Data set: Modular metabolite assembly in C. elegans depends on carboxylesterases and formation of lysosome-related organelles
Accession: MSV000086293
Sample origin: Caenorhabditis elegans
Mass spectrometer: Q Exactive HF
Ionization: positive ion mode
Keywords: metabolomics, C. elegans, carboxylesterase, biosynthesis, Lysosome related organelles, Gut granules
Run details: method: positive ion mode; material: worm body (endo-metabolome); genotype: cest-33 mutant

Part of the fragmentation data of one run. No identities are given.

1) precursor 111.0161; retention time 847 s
55.0182 10
55.0546 22
67.0545 5
69.0337 6
69.0701 8
78.9991 3
81.0693 4
83.0485 12
83.0598 4
88.0023 100
91.0516 9
93.0413 3
93.0665 23
97.0053 63
106.0101 5
111.0161 7

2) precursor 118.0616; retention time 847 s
53.0390 13
58.0655 98
59.0733 100
62.0763 6
72.0809 10
91.0516 4
95.0456 6
100.1077 15
105.0402 5
118.0617 43

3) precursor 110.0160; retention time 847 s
67.0544 6
68.0578 6
77.9988 20
82.0646 13
82.0726 5
83.0598 4
87.0021 100
96.0058 9
110.0160 7

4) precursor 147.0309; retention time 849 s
64.9275 7
91.0516 7
97.0034 4
105.0653 5
119.0830 8
122.0167 4
123.9626 20
124.0132 100
142.0255 8
147.0309 19

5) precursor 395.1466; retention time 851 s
57.0702 3
60.0811 5
69.0700 4
70.0653 7
71.0731 2
72.0809 13
79.0543 2
81.0693 5
83.0849 3
84.0796 7
86.0952 35
91.0515 3
93.0665 3
95.0820 5
98.0921 2
104.1016 3
124.9980 11
184.0734 75
185.0766 4
259.0940 3
377.2488 3
395.1466 100

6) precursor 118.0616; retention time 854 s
53.0390 12
58.0655 93
59.0733 100
62.0761 4
72.0809 12
74.0965 3
95.0457 8
100.1077 15
105.0402 4
118.0617 40

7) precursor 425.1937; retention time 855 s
57.0702 2
60.0811 2
67.0545 1
69.0701 2
70.0653 2
72.0809 3
81.0694 2
84.0795 2
86.0952 13
87.0422 1
90.9740 21
91.0516 1
95.0821 1
100.0713 1
104.1017 1
124.9980 6
184.0734 33
185.0768 2
217.1200 14
220.9346 14
231.0629 9
288.9220 5
337.1620 1
341.1361 33
393.1677 1
425.1935 100

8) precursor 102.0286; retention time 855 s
56.0499 8
56.9652 93
57.0702 5
58.0655 100
59.0733 7
60.0447 11
60.0811 5
70.0128 19
72.0446 4
72.0809 4
74.0602 24
74.0966 19
79.0179 54
84.0796 7
85.0272 6
87.0660 66
88.0212 21

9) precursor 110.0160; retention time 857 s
67.0418 4
67.0544 9
68.0578 8
77.9988 20
82.0362 4
82.0645 14
82.0726 4
87.0021 100
92.0467 5
96.0058 15
110.0160 5

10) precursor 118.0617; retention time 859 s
53.0390 12
58.0655 97
59.0733 100
62.0765 6
72.0809 12
95.0456 10
100.1076 19
118.0616 41

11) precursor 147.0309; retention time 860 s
64.9275 8
91.0516 7
97.0034 4
105.0653 4
119.0831 7
123.9627 23
124.0132 100
142.0256 11
147.0309 27

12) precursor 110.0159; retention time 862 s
55.0546 4
67.0419 5
67.0545 7
68.0578 9
77.9988 19
82.0645 12
87.0022 100
92.0468 5
96.0058 12
110.0160 5

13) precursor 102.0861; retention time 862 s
56.0499 1
56.9652 18
57.0703 1
58.0655 22
59.0733 1
60.0447 2
60.0811 1
70.0128 3
72.0810 1
74.0602 5
74.0966 5
79.0179 10
84.0796 1
85.0273 1
87.0660 12
88.0213 4
102.0862 100

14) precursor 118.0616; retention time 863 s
53.0390 13
58.0655 87
59.0733 100
62.0766 7
72.0809 14
74.0965 3
91.0516 3
95.0457 9
100.1077 17
118.0617 51

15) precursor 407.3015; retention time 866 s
57.0703 12
184.0734 8
209.1285 6
275.1754 4
292.2020 6
293.1860 5
302.1864 11
376.2596 100

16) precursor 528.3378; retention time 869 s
57.0339 3
59.0495 22
73.0285 33
86.0952 6
87.0422 100
89.0578 10
104.1016 9
147.1016 4
184.0733 15

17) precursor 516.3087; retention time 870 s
60.0811 10
86.0952 38
104.1017 77
124.9981 19
130.1582 10
184.0734 100
198.9743 4
498.2979 5
516.3090 8

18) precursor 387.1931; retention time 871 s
55.0546 3
57.0702 14
71.0493 11
83.0485 17
101.0545 5
147.1169 4
175.0155 72
227.0468 3
231.0780 7
275.0678 9
331.1305 100
387.1931 9

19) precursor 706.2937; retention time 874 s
86.0951 2
124.9357 40
142.9481 4
184.0733 8
198.9742 28
216.9848 4
277.0893 22
361.0269 6
379.0376 14
544.2410 1
706.2932 100

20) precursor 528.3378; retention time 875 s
57.0339 3
59.0495 26
73.0285 28
86.0952 7
87.0422 100
89.0578 8
104.1016 4
117.0876 3
147.1016 4
184.0734 17

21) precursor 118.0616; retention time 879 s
51.0233 2
53.0390 40
58.0655 60
59.0733 63
62.0765 5
72.0809 9
74.0965 3
76.9330 2
77.0387 2
81.0330 2
91.0516 3
95.0457 28
100.1077 11
105.0402 11
118.0617 100

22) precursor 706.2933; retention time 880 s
86.0952 4
124.9357 43
124.9980 2
142.9481 5
184.0733 14
198.9742 29
216.9849 5
277.0894 23
361.0270 6
379.0377 14
706.2934 100

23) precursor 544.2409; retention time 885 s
86.0952 3
87.0422 2
124.9357 59
142.9481 11
167.9797 43
176.9236 2
184.0733 8
185.9902 14
198.9742 3
347.1957 2
483.1881 20
498.1902 3
501.1985 8
544.2408 100

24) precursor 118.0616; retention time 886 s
53.0390 21
58.0655 81
59.0733 100
62.0763 3
72.0809 12
95.0457 14
100.1077 16
105.0401 3
118.0617 56

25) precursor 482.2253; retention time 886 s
86.0952 5
104.1016 4
110.0673 11
124.9357 25
142.9481 5
184.0733 13
198.9742 100
216.9848 10
408.1887 6
464.2148 5
482.2253 90

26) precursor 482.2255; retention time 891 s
86.0952 5
110.0672 14
124.9357 26
142.9481 5
184.0733 13
198.9742 100
216.9848 10
408.1886 6
464.2148 4
464.3483 3
482.2253 89

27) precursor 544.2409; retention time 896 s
60.0811 6
62.9820 5
67.0545 3
86.0952 28
87.0979 8
104.1017 4
124.9357 24
124.9981 18
127.0023 3
167.9797 25
184.0734 100
185.0767 35
185.9903 4
186.0774 18
359.2580 4
483.1883 68
544.2410 33

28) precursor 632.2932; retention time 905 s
60.0811 3
86.0952 21
104.1016 100
146.9818 7
184.0734 4
483.1885 5
505.2325 69
564.3058 16

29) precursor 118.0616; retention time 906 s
53.0390 21
58.0655 85
59.0494 3
59.0733 100
72.0809 11
74.0965 3
81.0329 4
91.0515 4
95.0456 13
100.1076 18
105.0401 5
118.0616 60

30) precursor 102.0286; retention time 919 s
56.0499 6
56.9652 73
57.0703 5
58.0655 100
59.0733 9
60.0447 9
60.0811 6
70.0127 14
72.0445 6
72.0809 5
74.0602 24
74.0966 19
79.0179 40
84.0796 4
85.0272 7
87.0660 68
88.0212 17

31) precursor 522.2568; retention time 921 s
124.9357 57
142.9481 11
167.9797 38
184.0733 4
185.9902 14
198.9742 2
461.2037 14
479.2146 8
522.2565 100

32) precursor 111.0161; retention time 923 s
53.0390 5
55.0182 7
55.0546 14
69.0337 9
69.0700 6
70.0653 3
78.9990 4
83.0485 8
88.0023 100
91.0516 8
93.0665 24
97.0053 53
100.0095 3
111.0161 11

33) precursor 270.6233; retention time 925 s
56.9651 12
57.0702 22
85.0999 11
102.1225 26
136.9312 26
154.9416 35
172.9523 34
177.9575 6
184.2060 7
186.2216 100
192.9574 5
210.9678 15
228.9787 7

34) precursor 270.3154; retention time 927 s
57.0702 2
85.1000 2
102.1225 4
136.9312 1
154.9415 1
172.9523 1
184.2061 1
186.2216 14
210.9675 1
270.3155 100

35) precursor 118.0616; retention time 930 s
53.0390 15
58.0655 97
59.0733 100
72.0809 13
95.0457 9
100.1077 17
105.0401 4
118.0617 45

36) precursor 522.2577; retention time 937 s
62.9820 6
86.0952 10
124.9357 23
124.9981 6
142.9481 3
167.9797 27
184.0734 38
185.0767 12
185.9903 3
186.0775 7
195.0030 100
350.2455 5
461.2039 70
522.2568 42

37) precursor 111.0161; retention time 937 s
53.0390 4
55.0182 10
55.0546 19
67.0545 3
69.0337 5
69.0701 7
70.0653 13
78.9990 7
83.0485 8
83.0598 4
88.0023 100
91.0516 8
93.0665 20
97.0052 54
106.0101 3
111.0161 6

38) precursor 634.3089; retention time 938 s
60.0811 5
67.0544 6
69.0700 3
79.0542 4
81.0693 4
86.0951 38
91.0516 4
93.0665 4
95.0820 5
104.1016 100
124.9980 7
146.9817 21
184.0733 49
238.2527 4
250.2528 17
383.2556 6
485.2039 5
507.2481 85
566.3214 27

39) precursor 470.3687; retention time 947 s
57.0703 17
69.0701 4
71.0857 36
73.0649 6
85.1000 20
86.0952 10
87.0422 12
89.0578 100
117.0876 4
124.9981 4
127.1463 3
130.0854 4
133.0850 50
171.1744 4
177.1122 14
184.0734 25
215.2007 6
327.2014 4

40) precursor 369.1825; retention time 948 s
55.0546 17
57.0702 11
83.0485 100
147.1168 3
175.0155 12
184.0734 5
227.0467 4
257.0573 14
313.1199 85

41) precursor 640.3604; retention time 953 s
60.0811 5
86.0952 27
124.9980 15
184.0733 100
423.1882 5

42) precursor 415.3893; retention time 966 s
58.0655 9
60.0811 8
85.0272 4
117.0988 100
383.3632 15
415.3893 100

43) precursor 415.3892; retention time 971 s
58.0655 10
60.0811 8
85.0272 7
86.0951 4
117.0988 98
119.0829 5
124.9980 3
184.0733 13
383.3631 15
415.3893 100

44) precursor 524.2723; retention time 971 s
86.0952 3
124.9357 57
142.9481 11
167.9797 40
184.0734 3
185.9903 13
195.0029 2
198.9742 2
463.2195 13
481.2303 8
524.2723 100

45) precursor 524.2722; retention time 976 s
86.0951 4
124.9357 55
142.9481 10
167.9797 37
184.0733 4
185.9903 14
195.0028 5
198.9743 3
463.2194 12
481.2302 8
524.2723 100

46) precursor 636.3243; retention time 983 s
60.0811 4
67.0544 4
81.0693 4
86.0951 28
95.0820 4
104.1016 100
124.9980 5
146.9817 9
184.0733 38
487.2193 5
495.4402 4
509.2638 57
568.3370 20

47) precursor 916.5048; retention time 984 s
67.0544 6
71.0731 7
79.0542 6
81.0693 4
86.0951 54
91.0515 10
93.0664 5
95.0820 4
104.1016 3
105.0652 4
117.0664 4
124.9980 9
131.0845 4
146.9817 35
184.0733 55
643.4714 4
665.4533 100
733.4639 12
789.4454 26
848.5188 13

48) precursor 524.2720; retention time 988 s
62.9820 9
86.0952 8
124.9357 40
142.9481 5
167.9797 43
184.0734 7
185.9903 5
463.2196 100
481.2304 4
524.2725 64

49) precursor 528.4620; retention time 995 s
55.0546 3
57.0338 4
57.0702 4
60.0811 13
67.0544 4
69.0700 4
81.0693 5
83.0849 3
85.0271 100
89.0577 4
95.0820 3
120.9634 12
144.1019 4
164.0082 10
184.0732 4
365.3048 8
485.2636 8
528.4618 74

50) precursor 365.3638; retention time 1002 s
55.0546 6
57.0339 4
67.0544 10
69.0701 7
70.0653 100
81.0693 10
83.0849 4
95.0820 10
109.0972 4
112.0828 32

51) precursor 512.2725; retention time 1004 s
62.9820 8
124.9357 31
142.9481 4
167.9797 39
184.0733 6
185.9902 5
451.2195 100
512.2722 65
